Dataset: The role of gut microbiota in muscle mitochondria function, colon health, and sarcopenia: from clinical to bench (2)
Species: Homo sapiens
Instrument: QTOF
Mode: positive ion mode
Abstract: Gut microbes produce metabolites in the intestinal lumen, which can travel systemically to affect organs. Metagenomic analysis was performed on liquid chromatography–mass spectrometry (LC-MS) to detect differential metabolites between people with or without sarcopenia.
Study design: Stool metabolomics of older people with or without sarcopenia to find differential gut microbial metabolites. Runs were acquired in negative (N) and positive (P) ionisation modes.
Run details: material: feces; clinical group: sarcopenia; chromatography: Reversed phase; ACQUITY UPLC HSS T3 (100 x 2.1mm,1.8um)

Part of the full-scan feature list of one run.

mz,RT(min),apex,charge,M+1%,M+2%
361.204,3.56,1.2e3,-,-,-
135.117,3.56,8.9e2,-,-,-
253.144,3.56,8.0e2,-,-,-
239.089,3.56,7.6e2,-,-,-
195.138,3.56,7.6e2,-,-,-
275.091,3.56,6.7e2,-,-,-
147.117,3.56,6.1e2,-,-,-
153.091,3.56,5.8e2,-,-,-
346.212,3.56,5.7e2,-,-,-
326.216,3.56,5.5e2,-,-,-
79.055,3.56,5.3e2,-,-,-
93.070,3.56,5.3e2,-,-,-
133.102,3.56,5.2e2,-,-,-
213.148,3.56,4.5e2,-,-,-
107.049,3.56,4.3e2,-,-,-
421.206,3.56,3.2e2,-,-,-
181.050,3.56,3.1e2,-,-,-
405.155,3.56,2.6e2,-,-,-
323.158,3.57,1.6e3,-,-,-
333.095,3.57,7.4e2,-,-,-
345.142,3.57,7.3e2,-,-,-
95.085,3.57,6.0e2,-,-,-
402.155,3.57,5.1e2,-,-,-
240.055,3.57,4.5e2,-,-,-
169.084,3.57,4.0e2,-,-,-
230.079,3.57,3.6e2,-,-,-
130.159,3.57,3.3e2,-,-,-
119.085,3.57,3.3e2,-,-,-
285.130,3.57,3.3e2,-,-,-
255.121,3.57,2.9e2,-,-,-
427.136,3.57,2.6e2,-,-,-
604.352,3.58,1.1e3,-,-,-
199.028,3.58,7.5e2,-,-,-
609.308,3.58,6.7e2,-,-,-
231.207,3.58,6.2e2,-,-,-
141.091,3.58,4.6e2,-,-,-
321.131,3.58,3.3e2,-,-,-
279.120,3.59,9.3e2,-,-,-
271.152,3.59,6.3e2,-,-,-
111.044,3.59,6.1e2,-,-,-
282.169,3.59,5.6e2,-,-,-
123.081,3.59,5.1e2,-,-,-
84.081,3.59,3.4e2,-,-,-
355.183,3.59,2.8e2,-,-,-
313.158,3.59,2.4e2,-,-,-
278.175,3.60,6.2e2,-,-,-
235.059,3.60,4.6e2,-,-,-
342.201,3.60,3.1e2,-,-,-
461.227,3.60,9.0e2,-,-,-
223.095,3.60,5.8e2,-,-,-
283.153,3.60,5.5e2,-,-,-
97.065,3.60,3.7e2,-,-,-
137.097,3.60,3.1e2,-,-,-
416.154,3.60,2.3e2,-,-,-
475.325,3.61,9.5e2,-,-,-
241.105,3.61,7.9e2,-,-,-
345.188,3.61,6.8e2,-,-,-
113.060,3.61,5.8e2,-,-,-
442.170,3.61,4.5e2,-,-,-
67.054,3.61,2.8e2,-,-,-
453.343,3.62,1.2e3,-,-,-
87.044,3.62,6.7e2,-,-,-
225.148,3.62,6.1e2,-,-,-
330.169,3.62,5.0e2,-,-,-
125.025,3.62,3.7e2,-,-,-
337.163,3.62,3.7e2,-,-,-
159.992,3.62,2.7e2,-,-,-
95.061,3.63,6.7e2,-,-,-
112.087,3.63,4.2e2,-,-,-
295.115,3.63,2.9e2,-,-,-
281.136,3.64,9.1e2,-,-,-
99.044,3.64,7.0e2,-,-,-
284.164,3.64,5.5e2,-,-,-
85.065,3.64,4.1e2,-,-,-
299.176,3.64,3.6e2,-,-,-
360.228,3.65,6.5e2,-,-,-
325.175,3.65,1.3e3,-,-,-
209.080,3.65,5.2e2,-,-,-
291.083,3.65,4.4e2,-,-,-
366.227,3.65,4.4e2,-,-,-
401.207,3.65,4.2e2,-,-,-
347.157,3.66,1.3e3,-,-,-
287.233,3.66,1.2e3,-,-,-
182.082,3.66,1.1e3,-,-,-
210.110,3.66,9.5e2,-,-,-
164.071,3.66,6.3e2,-,-,-
459.213,3.66,4.7e2,-,-,-
267.131,3.67,1.5e3,-,-,-
110.097,3.67,1.1e3,-,-,-
323.158,3.67,8.4e2,-,-,-
345.142,3.67,8.0e2,-,-,-
293.099,3.67,6.9e2,-,-,-
81.033,3.67,3.9e2,-,-,-
180.978,3.68,9.5e2,-,-,-
250.180,3.68,5.6e2,-,-,-
280.191,3.68,5.1e2,-,-,-
70.981,3.68,3.4e2,-,-,-
648.378,3.69,1.2e3,-,-,-
653.333,3.69,7.7e2,-,-,-
211.133,3.70,1.3e3,-,-,-
179.107,3.70,8.9e2,-,-,-
81.070,3.70,7.1e2,-,-,-
207.100,3.70,6.3e2,-,-,-
151.112,3.70,4.2e2,-,-,-
374.208,3.70,1.1e3,-,-,-
225.111,3.70,1.1e3,-,-,-
151.075,3.70,4.2e2,-,-,-
243.123,3.70,3.9e2,-,-,-
133.102,3.70,3.5e2,-,-,-
130.159,3.70,3.1e2,-,-,-
157.105,3.70,3.1e2,-,-,-
126.091,3.71,1.0e3,-,-,-
343.173,3.71,5.2e2,-,-,-
265.142,3.71,4.7e2,-,-,-
220.096,3.71,4.4e2,-,-,-
119.085,3.71,4.2e2,-,-,-
253.105,3.72,4.3e2,-,-,-
245.186,3.72,4.0e2,-,-,-
613.339,3.73,1.2e3,-,-,-
270.181,3.73,8.5e2,-,-,-
267.121,3.73,6.8e2,-,-,-
195.102,3.73,4.6e2,-,-,-
127.099,3.73,4.5e2,-,-,-
331.128,3.73,3.8e2,-,-,-
361.137,3.74,1.3e3,-,-,-
98.060,3.74,4.7e2,-,-,-
172.978,3.74,3.4e2,-,-,-
357.119,3.75,9.4e2,-,-,-
268.118,3.75,4.2e2,-,-,-
100.076,3.75,3.6e2,-,-,-
285.130,3.75,3.1e2,-,-,-
367.209,3.75,3.1e2,-,-,-
221.117,3.76,1.1e3,-,-,-
320.111,3.76,5.9e2,-,-,-
337.171,3.76,5.1e2,-,-,-
301.118,3.76,3.6e2,-,-,-
533.258,3.76,3.3e2,-,-,-
107.049,3.76,3.1e2,-,-,-
252.122,3.77,1.3e3,-,-,-
263.126,3.77,5.3e2,-,-,-
335.147,3.77,3.4e2,-,-,-
121.101,3.77,3.0e2,-,-,-
692.405,3.78,1.2e3,-,-,-
438.258,3.78,4.2e2,-,-,-
71.049,3.78,3.4e2,-,-,-
251.175,3.79,1.4e3,-,-,-
697.360,3.79,5.6e2,-,-,-
479.285,3.79,5.0e2,-,-,-
361.173,3.79,4.5e2,-,-,-
131.950,3.79,3.4e2,-,-,-
209.080,3.79,3.1e2,-,-,-
377.165,3.79,2.9e2,-,-,-
194.118,3.79,1.6e3,-,-,-
266.137,3.79,1.5e3,-,-,-
303.170,3.79,9.3e2,-,-,-
321.171,3.79,4.3e2,-,-,-
449.214,3.79,2.6e2,-,-,-
167.106,3.80,1.3e3,-,-,-
249.110,3.80,9.9e2,-,-,-
279.169,3.81,1.0e3,-,-,-
149.096,3.81,4.2e2,-,-,-
163.112,3.81,3.4e2,-,-,-
323.147,3.81,3.3e2,-,-,-
136.922,3.81,2.9e2,-,-,-
148.076,3.82,1.3e3,-,-,-
109.101,3.82,5.0e2,-,-,-
247.144,3.82,4.2e2,-,-,-
434.256,3.82,4.0e2,-,-,-
657.365,3.83,1.0e3,-,-,-
290.196,3.83,8.0e2,-,-,-
312.178,3.83,7.4e2,-,-,-
208.097,3.83,7.0e2,-,-,-
230.080,3.83,6.0e2,-,-,-
378.237,3.83,4.0e2,-,-,-
256.964,3.84,9.5e2,-,-,-
319.078,3.84,5.8e2,-,-,-
93.070,3.84,4.0e2,-,-,-
297.131,3.84,3.8e2,-,-,-
198.185,3.84,6.2e2,-,-,-
214.144,3.85,1.1e3,-,-,-
372.274,3.85,5.2e2,-,-,-
196.097,3.85,3.6e2,-,-,-
155.107,3.86,6.3e2,-,-,-
172.134,3.86,4.2e2,-,-,-
311.146,3.86,4.0e2,-,-,-
183.138,3.86,4.0e2,-,-,-
438.258,3.86,3.4e2,-,-,-
401.204,3.86,2.6e2,-,-,-
183.100,3.87,8.7e2,-,-,-
736.429,3.87,7.9e2,-,-,-
197.117,3.87,7.4e2,-,-,-
309.205,3.87,4.3e2,-,-,-
365.193,3.87,2.8e2,-,-,-
134.060,3.88,9.9e2,-,-,-
241.144,3.88,8.0e2,-,-,-
237.110,3.88,7.8e2,-,-,-
281.179,3.88,6.5e2,-,-,-
291.125,3.88,5.7e2,-,-,-
741.385,3.88,5.0e2,-,-,-
515.296,3.88,4.5e2,-,-,-
425.214,3.88,3.5e2,-,-,-
151.075,3.88,3.0e2,-,-,-
421.305,3.89,1.5e3,1,25,-
350.233,3.89,1.4e3,-,-,-
437.300,3.89,1.0e3,-,-,-
163.112,3.89,3.2e2,-,-,-
419.228,3.89,5.9e2,-,-,-
273.063,3.89,4.1e2,-,-,-
259.201,3.90,1.0e3,-,-,-
329.147,3.90,4.0e2,-,-,-
341.169,3.90,3.8e2,-,-,-
696.436,3.91,1.5e3,1,30,-
100.076,3.91,1.2e3,-,-,-
223.132,3.91,1.1e3,-,-,-
202.144,3.91,7.5e2,-,-,-
307.165,3.91,7.4e2,-,-,-
701.390,3.91,5.2e2,-,-,-
125.096,3.91,5.1e2,-,-,-
127.076,3.91,4.4e2,-,-,-
226.107,3.91,3.1e2,-,-,-
234.112,3.92,6.2e2,-,-,-
386.158,3.92,4.3e2,-,-,-
625.321,3.92,3.5e2,-,-,-
255.121,3.92,3.2e2,-,-,-
97.065,3.92,3.2e2,-,-,-
141.040,3.92,3.1e2,-,-,-
192.103,3.93,5.7e2,-,-,-
274.105,3.93,5.6e2,-,-,-
252.123,3.93,3.8e2,-,-,-
426.151,3.94,1.2e3,-,-,-
807.330,3.94,6.8e2,1,45,-
742.352,3.94,5.7e2,-,-,-
193.086,3.94,4.3e2,-,-,-
443.130,3.94,6.5e2,-,-,-
302.233,3.94,5.0e2,-,-,-
780.456,3.95,6.3e2,-,-,-
281.175,3.95,5.6e2,-,-,-
292.190,3.95,5.3e2,-,-,-
307.116,3.95,5.1e2,-,-,-
196.098,3.95,4.5e2,-,-,-
325.223,3.95,4.3e2,-,-,-
180.102,3.96,6.7e2,-,-,-
305.185,3.96,5.1e2,-,-,-
327.181,3.96,2.8e2,-,-,-
417.216,3.97,1.3e3,1,22,-
380.243,3.97,1.2e3,-,-,-
439.198,3.97,7.1e2,-,-,-
372.274,3.97,5.6e2,-,-,-
241.105,3.97,3.7e2,-,-,-
81.034,3.97,3.0e2,-,-,-
137.096,3.97,2.9e2,-,-,-
83.086,3.98,4.9e2,-,-,-
204.124,3.99,6.4e2,-,-,-
205.122,3.99,4.5e2,-,-,-
511.218,3.99,4.1e2,-,-,-
369.217,3.99,3.9e2,-,-,-
193.122,3.99,3.2e2,-,-,-
740.461,3.99,9.9e2,-,-,-
126.091,3.99,9.5e2,-,-,-
363.131,3.99,9.4e2,-,-,-
671.324,3.99,9.0e2,-,-,-
243.243,3.99,6.4e2,-,-,-
360.229,3.99,5.3e2,-,-,-
136.076,3.99,5.2e2,-,-,-
745.417,3.99,4.1e2,-,-,-
307.165,4.00,1.1e3,-,-,-
309.130,4.00,4.4e2,-,-,-
353.207,4.00,4.1e2,-,-,-
210.113,4.00,3.2e2,-,-,-
141.090,4.00,2.8e2,-,-,-
329.147,4.01,7.3e2,-,-,-
202.050,4.01,6.9e2,-,-,-
301.249,4.01,5.4e2,-,-,-
330.263,4.01,4.7e2,-,-,-
355.184,4.02,5.7e2,-,-,-
270.170,4.02,5.6e2,-,-,-
255.159,4.02,5.6e2,-,-,-
226.144,4.02,5.1e2,-,-,-
309.179,4.02,4.8e2,-,-,-
199.133,4.02,3.9e2,-,-,-
219.138,4.02,3.8e2,-,-,-
295.152,4.03,1.3e3,-,-,-
158.118,4.03,1.1e3,-,-,-
239.126,4.03,9.7e2,-,-,-
310.163,4.03,8.5e2,-,-,-
273.167,4.03,7.3e2,-,-,-
288.180,4.03,7.0e2,-,-,-
321.175,4.03,6.2e2,-,-,-
824.480,4.03,4.8e2,-,-,-
381.188,4.03,3.7e2,-,-,-
425.218,4.03,3.4e2,-,-,-
292.190,4.04,4.9e2,-,-,-
424.269,4.04,4.4e2,-,-,-
597.327,4.05,9.2e2,1,45,-
343.171,4.05,5.7e2,-,-,-
193.086,4.05,5.0e2,-,-,-
784.487,4.06,6.5e2,-,-,-
337.165,4.06,5.9e2,-,-,-
562.343,4.06,4.2e2,-,-,-
226.107,4.06,2.8e2,-,-,-
176.070,4.07,8.4e2,-,-,-
291.113,4.07,5.3e2,-,-,-
118.066,4.07,3.9e2,-,-,-
77.039,4.07,3.8e2,-,-,-
158.060,4.07,3.7e2,-,-,-
307.110,4.07,2.8e2,-,-,-
222.076,4.08,1.3e3,-,-,-
206.081,4.08,7.3e2,-,-,-
377.166,4.08,4.3e2,-,-,-
361.172,4.08,4.0e2,-,-,-
134.060,4.08,3.8e2,-,-,-
391.125,4.08,3.5e2,-,-,-
327.264,4.09,1.2e3,-,-,-
361.248,4.09,9.6e2,1,36,-
244.028,4.09,7.2e2,-,-,-
281.136,4.09,6.3e2,-,-,-
433.146,4.09,1.5e3,-,-,-
360.160,4.09,4.8e2,-,-,-
278.211,4.09,4.1e2,-,-,-
337.175,4.10,1.5e3,-,-,-
369.203,4.10,4.9e2,-,-,-
391.184,4.10,3.6e2,-,-,-
431.130,4.11,9.0e2,-,-,-
109.101,4.11,6.0e2,-,-,-
81.033,4.11,3.9e2,-,-,-
391.221,4.11,3.1e2,-,-,-
442.170,4.12,6.4e2,-,-,-
85.065,4.12,3.3e2,-,-,-
330.264,4.13,6.0e2,-,-,-
828.513,4.13,4.8e2,-,-,-
584.356,4.13,4.4e2,-,-,-
586.834,4.13,3.8e2,-,-,-
126.091,4.13,3.8e2,-,-,-
141.023,4.13,3.5e2,-,-,-
335.146,4.13,2.8e2,-,-,-
339.180,4.14,5.6e2,-,-,-
84.081,4.14,5.4e2,-,-,-
323.185,4.14,4.5e2,-,-,-
375.130,4.14,4.0e2,-,-,-
165.090,4.14,2.7e2,-,-,-
184.096,4.14,6.0e2,-,-,-
163.112,4.14,2.7e2,-,-,-
253.104,4.15,7.6e2,-,-,-
293.136,4.15,6.5e2,-,-,-
151.039,4.15,5.1e2,-,-,-
195.101,4.15,4.7e2,-,-,-
219.138,4.15,3.2e2,-,-,-
141.090,4.15,2.6e2,-,-,-
385.219,4.16,5.7e2,-,-,-
353.207,4.16,5.5e2,-,-,-
387.235,4.16,4.6e2,-,-,-
404.169,4.17,1.6e3,1,28,-
606.368,4.17,6.8e2,2,44,-
608.846,4.17,5.5e2,-,-,-
313.163,4.17,3.8e2,-,-,-
254.140,4.18,5.4e2,-,-,-
421.305,4.19,6.4e2,-,-,-
394.258,4.19,5.4e2,-,-,-
492.233,4.19,4.5e2,-,-,-
319.153,4.19,3.6e2,-,-,-
102.969,4.19,3.5e2,-,-,-
93.070,4.19,3.0e2,-,-,-
214.134,4.19,4.3e2,-,-,-
72.938,4.19,3.1e2,-,-,-
91.055,4.19,2.7e2,-,-,-
392.243,4.20,1.1e3,1,27,-
391.221,4.20,1.1e3,-,-,-
383.210,4.20,4.4e2,-,-,-
630.859,4.21,6.9e2,2,49,-
162.089,4.21,6.3e2,-,-,-
337.163,4.21,4.7e2,-,-,-
269.137,4.21,4.2e2,-,-,-
355.182,4.21,3.7e2,-,-,-
442.234,4.21,2.7e2,-,-,-
628.381,4.22,7.4e2,-,-,-
195.137,4.22,4.4e2,-,-,-
359.110,4.23,1.4e3,-,-,-
354.154,4.23,5.4e2,-,-,-
407.203,4.23,4.3e2,-,-,-
111.044,4.23,2.8e2,-,-,-
194.118,4.24,1.3e3,-,-,-
237.148,4.24,7.1e2,-,-,-
238.191,4.24,7.1e2,-,-,-
289.107,4.24,6.0e2,-,-,-
235.132,4.24,5.2e2,-,-,-
263.126,4.24,4.4e2,-,-,-
451.229,4.24,3.6e2,-,-,-
130.159,4.24,3.4e2,-,-,-
267.158,4.24,3.4e2,-,-,-
335.147,4.24,3.2e2,-,-,-
309.180,4.24,5.8e2,-,-,-
109.065,4.24,3.1e2,-,-,-
314.196,4.24,2.8e2,-,-,-
213.148,4.24,2.7e2,-,-,-
650.395,4.25,7.0e2,2,54,-
311.146,4.25,5.5e2,-,-,-
353.206,4.25,5.4e2,-,-,-
184.097,4.25,4.9e2,-,-,-
321.173,4.25,4.0e2,-,-,-
367.209,4.25,3.7e2,-,-,-
